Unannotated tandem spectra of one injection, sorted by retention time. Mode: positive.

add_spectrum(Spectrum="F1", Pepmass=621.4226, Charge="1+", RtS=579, m_z=np.array([621.417, 185.159, 183.162, 147.186, 74.097]), y=np.array([346, 160, 641, 129, 999]))

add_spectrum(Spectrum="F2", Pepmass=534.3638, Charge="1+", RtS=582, m_z=np.array([534.371, 411.085, 127.131, 74.097, 57.071]), y=np.array([435, 50, 59, 999, 131]))

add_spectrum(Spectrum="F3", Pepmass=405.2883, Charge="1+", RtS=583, m_z=np.array([345.730, 218.253, 185.159, 130.029, 109.120, 74.097, 57.070]), y=np.array([43, 208, 66, 41, 45, 999, 53]))

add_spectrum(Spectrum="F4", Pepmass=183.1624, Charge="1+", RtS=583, m_z=np.array([159.969, 155.975, 150.957, 141.984, 131.974, 118.968, 113.964, 105.034, 95.086, 90.948, 81.071, 74.097, 72.938, 57.071]), y=np.array([47, 55, 32, 75, 59, 203, 157, 91, 40, 33, 33, 999, 67, 97]))

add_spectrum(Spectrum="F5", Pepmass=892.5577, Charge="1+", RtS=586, m_z=np.array([886.264, 403.287, 401.294, 316.216, 292.229, 224.229, 185.159, 183.162, 147.185, 74.097, 65.929]), y=np.array([57, 160, 267, 61, 93, 114, 147, 999, 111, 747, 55]))

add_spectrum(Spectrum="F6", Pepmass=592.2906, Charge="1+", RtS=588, m_z=np.array([219.163, 102.864, 74.097, 57.070]), y=np.array([157, 40, 999, 104]))

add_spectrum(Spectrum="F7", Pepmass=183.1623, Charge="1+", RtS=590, m_z=np.array([159.970, 155.975, 141.984, 131.974, 118.968, 113.964, 105.034, 95.086, 74.097, 72.938, 57.071]), y=np.array([41, 40, 79, 45, 247, 160, 34, 30, 999, 48, 96]))

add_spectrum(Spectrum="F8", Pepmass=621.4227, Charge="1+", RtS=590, m_z=np.array([621.418, 185.160, 183.162, 147.185, 74.097]), y=np.array([138, 126, 470, 102, 999]))

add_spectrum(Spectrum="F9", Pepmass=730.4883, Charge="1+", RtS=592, m_z=np.array([294.225, 292.229, 185.159, 183.162, 147.186, 74.097]), y=np.array([33, 43, 212, 956, 129, 999]))

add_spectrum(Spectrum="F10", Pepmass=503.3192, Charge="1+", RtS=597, m_z=np.array([503.317, 445.316, 421.301, 303.317, 217.882, 74.097, 55.923]), y=np.array([999, 205, 32, 48, 208, 236, 39]))

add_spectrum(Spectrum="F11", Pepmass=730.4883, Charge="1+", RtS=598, m_z=np.array([292.228, 185.159, 183.162, 147.186, 74.097]), y=np.array([38, 152, 760, 122, 999]))

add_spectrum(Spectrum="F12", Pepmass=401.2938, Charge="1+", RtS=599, m_z=np.array([183.162, 147.186, 74.097, 57.071]), y=np.array([106, 31, 999, 36]))

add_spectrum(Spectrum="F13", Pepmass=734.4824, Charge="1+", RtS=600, m_z=np.array([461.373, 294.224, 224.223, 185.159, 183.163, 147.186, 74.097]), y=np.array([31, 30, 31, 434, 443, 111, 999]))

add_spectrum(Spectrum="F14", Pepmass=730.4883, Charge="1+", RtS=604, m_z=np.array([292.229, 218.136, 185.159, 183.162, 147.186, 74.097]), y=np.array([43, 37, 165, 890, 135, 999]))

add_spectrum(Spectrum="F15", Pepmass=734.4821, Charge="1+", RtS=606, m_z=np.array([185.160, 183.163, 147.186, 74.097]), y=np.array([543, 484, 109, 999]))

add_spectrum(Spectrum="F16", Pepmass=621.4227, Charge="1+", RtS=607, m_z=np.array([218.219, 185.159, 183.162, 147.186, 74.097]), y=np.array([42, 117, 581, 88, 999]))

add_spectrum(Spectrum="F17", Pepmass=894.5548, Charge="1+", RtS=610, m_z=np.array([687.221, 624.996, 405.287, 403.291, 401.294, 303.325, 294.225, 292.228, 283.774, 218.148, 185.160, 184.167, 183.162, 147.186, 110.009, 74.097, 66.044]), y=np.array([31, 34, 42, 244, 158, 49, 44, 60, 37, 167, 322, 33, 999, 186, 31, 781, 36]))

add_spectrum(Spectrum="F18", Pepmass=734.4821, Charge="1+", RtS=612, m_z=np.array([294.225, 218.830, 218.805, 185.159, 183.162, 147.186, 75.100, 74.097]), y=np.array([41, 31, 63, 445, 484, 118, 44, 999]))

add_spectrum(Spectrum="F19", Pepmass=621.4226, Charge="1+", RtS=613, m_z=np.array([621.416, 185.159, 183.162, 147.186, 74.097]), y=np.array([48, 124, 559, 79, 999]))

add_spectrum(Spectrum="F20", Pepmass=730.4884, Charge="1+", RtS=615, m_z=np.array([185.159, 183.162, 147.186, 74.097]), y=np.array([138, 733, 117, 999]))

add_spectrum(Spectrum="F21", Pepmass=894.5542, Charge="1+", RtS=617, m_z=np.array([844.890, 559.246, 405.289, 403.291, 401.294, 303.333, 294.226, 292.228, 220.076, 220.051, 185.159, 183.162, 147.186, 74.097]), y=np.array([31, 32, 35, 283, 138, 36, 58, 80, 65, 52, 296, 999, 149, 696]))

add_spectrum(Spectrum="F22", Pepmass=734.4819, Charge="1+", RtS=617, m_z=np.array([303.331, 294.226, 218.818, 185.159, 184.165, 183.162, 147.185, 89.060, 74.097]), y=np.array([44, 48, 94, 608, 45, 606, 123, 50, 999]))

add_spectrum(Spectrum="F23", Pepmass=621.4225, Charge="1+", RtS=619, m_z=np.array([185.159, 183.162, 147.185, 74.097]), y=np.array([112, 488, 98, 999]))

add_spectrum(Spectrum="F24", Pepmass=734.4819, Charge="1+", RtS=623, m_z=np.array([217.969, 185.159, 184.166, 183.162, 147.186, 74.097]), y=np.array([46, 514, 37, 499, 128, 999]))

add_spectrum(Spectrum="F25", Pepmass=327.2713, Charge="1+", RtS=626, m_z=np.array([327.271, 118.032, 113.027, 109.032, 97.102, 95.086, 95.016, 83.086, 81.070, 77.006, 69.071]), y=np.array([172, 155, 32, 51, 35, 40, 999, 44, 40, 434, 44]))

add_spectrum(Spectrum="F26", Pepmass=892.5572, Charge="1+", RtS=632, m_z=np.array([403.292, 401.294, 292.228, 220.163, 185.159, 183.162, 147.186, 74.097]), y=np.array([140, 260, 85, 52, 143, 999, 120, 629]))

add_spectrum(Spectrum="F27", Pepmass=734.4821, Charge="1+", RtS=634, m_z=np.array([217.976, 185.159, 184.165, 183.162, 147.186, 75.100, 74.097]), y=np.array([41, 462, 32, 493, 121, 30, 999]))

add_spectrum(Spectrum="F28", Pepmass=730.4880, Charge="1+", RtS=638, m_z=np.array([403.291, 401.294, 294.226, 292.228, 185.159, 183.162, 147.186, 74.097]), y=np.array([36, 35, 32, 57, 202, 999, 141, 967]))

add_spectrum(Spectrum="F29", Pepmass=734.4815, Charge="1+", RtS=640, m_z=np.array([294.225, 218.011, 185.159, 184.165, 183.162, 147.186, 74.097]), y=np.array([40, 33, 578, 30, 596, 135, 999]))

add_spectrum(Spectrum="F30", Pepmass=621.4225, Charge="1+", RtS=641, m_z=np.array([185.159, 183.162, 147.186, 74.097]), y=np.array([160, 624, 110, 999]))

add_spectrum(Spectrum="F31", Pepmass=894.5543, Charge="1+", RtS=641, m_z=np.array([405.288, 403.292, 401.293, 294.225, 292.227, 217.940, 185.159, 183.162, 147.186, 74.097]), y=np.array([64, 241, 167, 63, 46, 59, 333, 999, 162, 813]))

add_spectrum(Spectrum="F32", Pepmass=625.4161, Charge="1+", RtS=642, m_z=np.array([185.159, 183.162, 171.013, 147.186, 75.100, 74.097]), y=np.array([345, 252, 76, 95, 32, 999]))

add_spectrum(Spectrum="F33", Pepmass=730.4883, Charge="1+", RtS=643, m_z=np.array([403.291, 292.228, 185.159, 183.162, 147.186, 74.097]), y=np.array([31, 56, 183, 999, 141, 946]))

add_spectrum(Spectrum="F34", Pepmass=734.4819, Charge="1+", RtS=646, m_z=np.array([294.225, 185.159, 184.166, 183.162, 147.186, 75.100, 74.097]), y=np.array([39, 523, 37, 556, 137, 30, 999]))

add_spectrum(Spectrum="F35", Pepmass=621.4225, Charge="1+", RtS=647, m_z=np.array([185.159, 183.162, 147.186, 74.097]), y=np.array([129, 509, 98, 999]))

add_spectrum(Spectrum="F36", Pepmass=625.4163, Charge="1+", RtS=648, m_z=np.array([185.159, 183.162, 171.014, 147.186, 75.100, 74.097]), y=np.array([335, 265, 69, 101, 32, 999]))

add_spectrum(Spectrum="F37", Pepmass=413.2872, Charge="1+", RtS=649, m_z=np.array([413.282, 303.341, 257.190, 222.147, 217.197, 110.950, 83.050, 74.097, 62.093, 53.038]), y=np.array([999, 50, 36, 41, 278, 41, 42, 105, 33, 36]))

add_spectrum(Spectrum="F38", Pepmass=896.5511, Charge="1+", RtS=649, m_z=np.array([405.288, 403.290, 401.293, 294.226, 292.228, 185.159, 184.166, 183.162, 147.186, 74.097]), y=np.array([152, 284, 92, 76, 50, 612, 48, 999, 185, 871]))

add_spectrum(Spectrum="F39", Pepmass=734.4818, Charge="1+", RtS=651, m_z=np.array([294.225, 185.159, 184.166, 183.162, 147.186, 74.097]), y=np.array([47, 511, 38, 574, 140, 999]))

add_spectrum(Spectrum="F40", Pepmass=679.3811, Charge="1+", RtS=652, m_z=np.array([352.184, 350.186, 243.118, 241.120, 207.141, 205.144, 185.160, 183.162, 147.186, 134.052, 132.055, 96.079, 74.097]), y=np.array([108, 97, 79, 146, 32, 164, 86, 256, 69, 216, 999, 97, 788]))

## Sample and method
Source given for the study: environmental samples
Mass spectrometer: Q Exactive HF
Preparation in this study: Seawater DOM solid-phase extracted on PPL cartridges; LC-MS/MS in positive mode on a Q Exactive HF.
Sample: material: seawater dissolved organic matter; setting: incubation experiment E1; extract: PPL solid-phase extraction; method: LC-MS/MS positive mode, Q Exactive HF
Data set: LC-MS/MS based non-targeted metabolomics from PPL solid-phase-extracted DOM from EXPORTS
